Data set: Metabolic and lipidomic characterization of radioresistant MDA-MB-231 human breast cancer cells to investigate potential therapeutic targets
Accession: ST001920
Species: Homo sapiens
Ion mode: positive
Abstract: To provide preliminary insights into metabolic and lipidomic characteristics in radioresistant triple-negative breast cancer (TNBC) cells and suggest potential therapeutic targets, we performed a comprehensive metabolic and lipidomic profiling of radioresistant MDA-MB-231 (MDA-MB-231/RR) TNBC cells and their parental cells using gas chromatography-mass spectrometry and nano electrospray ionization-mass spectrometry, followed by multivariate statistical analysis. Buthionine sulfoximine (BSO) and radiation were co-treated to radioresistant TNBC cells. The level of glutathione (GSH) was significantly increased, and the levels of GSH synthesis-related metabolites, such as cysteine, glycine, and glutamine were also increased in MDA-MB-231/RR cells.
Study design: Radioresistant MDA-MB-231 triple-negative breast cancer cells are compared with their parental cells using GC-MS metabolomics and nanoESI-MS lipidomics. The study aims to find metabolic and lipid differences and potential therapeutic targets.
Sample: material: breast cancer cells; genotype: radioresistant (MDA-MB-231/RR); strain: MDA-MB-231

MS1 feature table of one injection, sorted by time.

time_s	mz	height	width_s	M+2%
15	1114.5	2.0e4	1	-
15	687.5	1.9e4	4	-
15	677.2	1.8e4	5	-
15	780.2	1.7e4	5	-
15	707.4	1.7e4	5	-
15	732.1	3.5e4	1	-
15	1071.8	2.1e4	3	-
15	1039.6	2.0e4	4	-
15	735.6	1.9e4	5	-
15	521.2	1.9e4	3	-
15	655.2	1.7e4	1	-
15	668.3	1.7e4	3	-
15	851.1	1.6e4	2	-
15	815.0	3.1e4	9	-
15	480.8	2.0e4	2	-
15	583.3	1.9e4	1	-
15	827.8	1.8e4	2	-
15	467.0	1.7e4	1	-
15	671.1	1.6e4	5	-
15	611.9	3.5e4	5	-
15	744.4	2.6e4	5	-
15	1036.5	2.4e4	6	-
15	622.9	2.2e4	11	-
15	599.0	1.9e4	3	-
15	791.8	1.9e4	3	-
15	837.1	1.7e4	6	-
15	799.6	3.1e4	8	-
15	590.8	2.8e4	11	-
15	564.4	2.7e4	3	-
15	748.4	2.5e4	4	-
15	812.6	1.9e4	1	-
15	1042.0	1.9e4	4	-
15	806.2	1.7e4	1	-
15	796.5	3.0e4	8	-
15	1034.2	2.1e4	3	-
15	687.9	1.9e4	3	-
15	685.7	1.8e4	1	-
15	756.4	1.7e4	2	-
15	773.7	1.7e4	3	-
15	1128.9	1.7e4	1	-
15	730.4	1.7e4	2	-
15	1040.0	1.7e4	2	-
16	613.3	2.8e4	3	-
16	1040.3	2.3e4	1	-
16	793.2	2.2e4	11	-
16	626.0	2.1e4	6	-
16	632.7	2.1e4	2	-
16	827.2	2.1e4	3	-
16	640.2	2.0e4	6	-
16	750.5	1.9e4	1	-
16	823.1	1.8e4	1	-
16	850.3	1.8e4	4	-
16	680.4	1.7e4	2	-
16	896.0	3.4e4	8	-
16	585.1	3.2e4	4	-
16	1014.8	2.5e4	2	-
16	896.9	2.5e4	2	-
16	607.2	2.2e4	6	-
16	628.9	2.2e4	2	-
16	1168.1	2.0e4	7	-
16	1157.7	1.8e4	1	-
16	718.8	1.7e4	3	-
16	816.2	3.6e4	10	-
16	593.3	3.3e4	7	-
16	640.9	2.9e4	12	-
16	824.8	2.4e4	18	-
16	1033.7	2.2e4	3	-
16	1008.3	2.2e4	9	-
16	1044.1	1.9e4	2	-
16	984.8	1.9e4	3	-
16	631.1	1.7e4	5	-
16	593.8	2.9e4	6	-
16	703.5	2.6e4	7	-
16	1072.2	2.3e4	0	-
16	797.9	2.1e4	11	-
16	797.9	2.0e4	3	-
16	1043.8	2.0e4	1	-
16	623.7	1.8e4	1	-
16	797.1	2.3e4	10	-
16	686.0	2.2e4	13	-
16	684.1	2.0e4	4	-
16	763.6	1.9e4	3	-
16	983.1	1.6e4	1	-
16	814.4	2.9e4	6	-
16	707.7	2.6e4	2	-
16	685.0	2.5e4	11	-
16	733.3	2.5e4	1	-
16	825.5	2.2e4	4	-
16	791.2	2.2e4	6	-
16	796.1	2.1e4	2	-
16	1015.2	2.0e4	2	-
16	687.1	1.9e4	4	-
16	615.3	1.9e4	4	-
16	1168.3	2.7e4	4	-
16	807.4	2.6e4	3	-
16	600.8	2.5e4	5	-
16	533.3	2.4e4	2	-
16	776.2	2.4e4	7	-
16	825.7	1.8e4	3	-
16	609.2	3.6e4	4	-
16	608.2	3.2e4	6	-
16	985.1	2.8e4	5	-
16	734.2	2.1e4	1	-
16	1057.0	1.9e4	3	-
16	481.6	1.7e4	2	-
17	782.6	3.3e4	4	-
17	774.8	2.5e4	5	-
17	591.9	2.0e4	2	-
17	480.6	1.8e4	13	-
17	1032.4	1.8e4	3	-
17	521.6	1.8e4	1	-
17	485.4	1.7e4	2	-
17	836.0	1.7e4	1	-
17	820.9	2.8e4	8	-
17	623.9	2.3e4	7	-
17	640.2	1.9e4	12	-
17	764.4	1.9e4	3	-
17	630.9	1.9e4	4	-
17	1155.1	1.7e4	0	-
17	598.3	1.7e4	4	-
17	792.4	2.4e4	11	-
17	813.4	2.0e4	6	-
17	628.2	1.9e4	6	-
17	535.2	1.8e4	4	-
17	550.4	1.7e4	1	-
17	508.6	3.3e4	5	-
17	790.4	3.0e4	7	-
17	508.6	2.8e4	5	-
17	1035.6	2.4e4	6	-
17	834.3	2.3e4	1	-
17	1169.1	2.2e4	7	-
17	718.3	2.2e4	4	-
17	828.8	2.0e4	7	-
17	677.2	1.9e4	3	-
17	622.3	1.7e4	1	-
17	895.4	3.3e4	5	-
17	809.6	2.1e4	5	-
17	642.5	2.1e4	14	-
17	735.3	1.8e4	3	-
17	747.9	1.7e4	2	-
17	836.8	1.7e4	2	-
17	1086.3	1.7e4	1	-
17	594.5	3.4e4	1	-
17	798.8	2.4e4	3	-
17	823.0	2.2e4	1	-
17	944.0	2.1e4	6	-
17	657.1	2.0e4	6	-
17	686.6	2.0e4	5	-
17	732.0	2.0e4	1	-
17	783.7	2.0e4	2	-
17	600.0	1.6e4	1	-
17	720.8	2.8e4	4	-
17	616.1	2.6e4	4	-
17	1168.4	2.5e4	7	-
17	617.1	2.3e4	8	-
17	805.6	2.3e4	2	-
17	830.4	2.2e4	3	-
17	821.6	2.1e4	1	-
17	769.4	1.9e4	3	-
17	522.9	1.9e4	7	-
17	1071.9	1.8e4	1	-
17	806.3	2.4e4	2	-
17	831.2	2.3e4	6	-
17	640.5	2.2e4	3	-
17	627.8	2.0e4	5	-
17	638.3	1.8e4	6	-
17	627.6	1.8e4	1	-
18	814.9	2.7e4	2	-
18	596.8	2.3e4	10	-
18	593.5	2.2e4	2	-
18	825.1	2.1e4	2	-
18	596.9	2.0e4	4	-
18	628.7	2.0e4	2	-
18	959.6	1.8e4	1	-
18	813.9	1.8e4	4	-
18	643.3	1.8e4	2	-
18	587.1	1.8e4	1	-
18	1170.3	1.7e4	3	-
18	768.4	3.6e4	5	-
18	759.3	2.9e4	4	-
18	834.2	2.3e4	2	-
18	1032.6	2.2e4	2	-
18	1170.5	2.2e4	1	-
18	983.2	2.0e4	1	-
18	623.5	1.9e4	1	-
18	752.4	1.9e4	8	-
18	766.0	1.8e4	1	-
18	734.5	3.0e4	4	-
18	591.1	2.6e4	6	-
18	625.5	2.6e4	7	-
18	684.1	2.5e4	4	-
18	655.8	2.0e4	1	-
18	848.8	2.0e4	1	-
18	614.3	1.9e4	5	-
18	680.2	1.8e4	4	-
18	1017.5	1.8e4	1	-
18	1019.9	1.8e4	1	-
18	630.5	1.6e4	3	-
18	672.9	2.9e4	1	-
18	1037.9	2.8e4	4	-
